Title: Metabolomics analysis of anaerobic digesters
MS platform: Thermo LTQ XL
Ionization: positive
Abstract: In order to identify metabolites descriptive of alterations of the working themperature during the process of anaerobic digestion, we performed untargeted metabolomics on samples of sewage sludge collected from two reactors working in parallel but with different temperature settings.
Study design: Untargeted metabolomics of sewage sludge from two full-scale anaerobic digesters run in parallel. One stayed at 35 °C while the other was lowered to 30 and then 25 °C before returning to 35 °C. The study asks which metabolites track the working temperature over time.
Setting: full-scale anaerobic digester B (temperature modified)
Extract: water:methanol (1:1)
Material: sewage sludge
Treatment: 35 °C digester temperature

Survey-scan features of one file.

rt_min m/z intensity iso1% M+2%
9.48 59.062 9.1e3 - -
9.50 158.012 3.1e4 - -
9.50 309.098 1.8e4 - -
9.50 338.967 1.7e4 - -
9.50 289.112 1.3e4 - -
9.50 200.019 9.9e3 - -
9.51 286.105 2.6e4 - -
9.51 59.061 2.6e4 - -
9.51 639.855 1.7e4 - -
9.51 498.363 1.1e4 - -
9.53 286.120 3.4e4 - -
9.53 708.362 2.5e4 56 -
9.53 330.042 1.9e4 - -
9.53 651.403 1.4e4 - -
9.53 662.369 1.3e4 - -
9.53 114.091 1.1e4 - -
9.53 464.634 1.0e4 - -
9.54 120.966 1.7e5 - -
9.54 286.107 3.0e4 - -
9.54 164.106 3.0e4 - -
9.54 697.897 2.8e4 63 -
9.54 672.332 1.2e4 - -
9.54 200.018 1.2e4 - -
9.54 407.188 8.4e3 - -
9.56 218.033 4.6e4 - -
9.56 326.065 3.2e4 - -
9.56 287.036 2.8e4 - -
9.56 479.275 2.3e4 35 -
9.56 297.991 2.1e4 - -
9.56 316.985 1.9e4 - -
9.56 423.162 1.7e4 - -
9.56 719.909 1.5e4 - -
9.56 382.028 1.1e4 - -
9.56 362.025 1.0e4 - -
9.56 207.159 9.8e3 - -
9.56 269.101 9.6e3 - -
9.57 74.096 1.2e5 - -
9.57 687.934 1.6e4 - -
9.57 741.920 8.7e3 - -
9.59 98.975 1.3e4 - -
9.59 651.905 1.0e4 - -
9.59 324.992 8.9e3 - -
9.60 325.072 4.5e4 - -
9.60 309.098 2.0e4 - -
9.60 730.876 1.7e4 - -
9.60 479.309 1.3e4 - -
9.60 204.015 1.3e4 - -
9.62 165.109 9.3e4 - -
9.62 178.125 3.8e4 - -
9.62 430.302 2.0e4 - -
9.62 315.031 1.5e4 - -
9.63 136.940 3.2e5 - -
9.63 199.039 3.8e4 - -
9.63 256.973 3.0e4 - -
9.63 222.005 2.4e4 - -
9.63 687.433 2.4e4 - -
9.63 237.978 1.5e4 - -
9.63 219.134 1.4e4 - -
9.63 694.345 1.3e4 50 -
9.63 202.969 1.1e4 - -
9.63 673.919 1.0e4 - -
9.63 411.321 8.6e3 - -
9.65 709.946 1.8e4 - -
9.65 309.098 1.7e4 - -
9.65 661.868 1.4e4 - -
9.65 60.349 8.8e3 - -
9.66 219.017 9.9e4 - -
9.66 719.910 2.1e4 109 -
9.66 240.999 2.0e4 - -
9.66 730.375 1.8e4 43 -
9.66 96.921 1.7e4 - -
9.66 370.295 1.1e4 - -
9.68 81.987 4.9e4 - -
9.68 203.138 2.6e4 - -
9.68 212.086 2.2e4 - -
9.68 478.974 1.8e4 - -
9.68 145.108 1.6e4 - -
9.68 485.951 1.4e4 - -
9.68 683.881 1.3e4 - -
9.68 611.354 1.2e4 - -
9.69 709.445 2.5e4 - -
9.69 105.042 1.9e4 - -
9.69 467.187 1.1e4 - -
9.69 673.416 1.1e4 - -
9.69 158.984 1.0e4 - -
9.71 104.992 6.1e4 - -
9.71 306.263 1.3e4 - -
9.71 484.306 9.0e3 - -
9.72 120.966 2.0e5 - -
9.72 74.096 1.3e5 - -
9.72 88.075 1.0e5 - -
9.72 752.388 1.9e4 - -
9.72 122.964 1.2e4 - -
9.72 286.129 9.2e3 - -
9.74 326.067 3.8e4 - -
9.74 500.625 1.5e4 - -
9.74 406.202 1.1e4 - -
9.74 207.158 8.7e3 - -
9.75 104.106 1.5e4 - -
9.75 378.321 8.4e3 - -
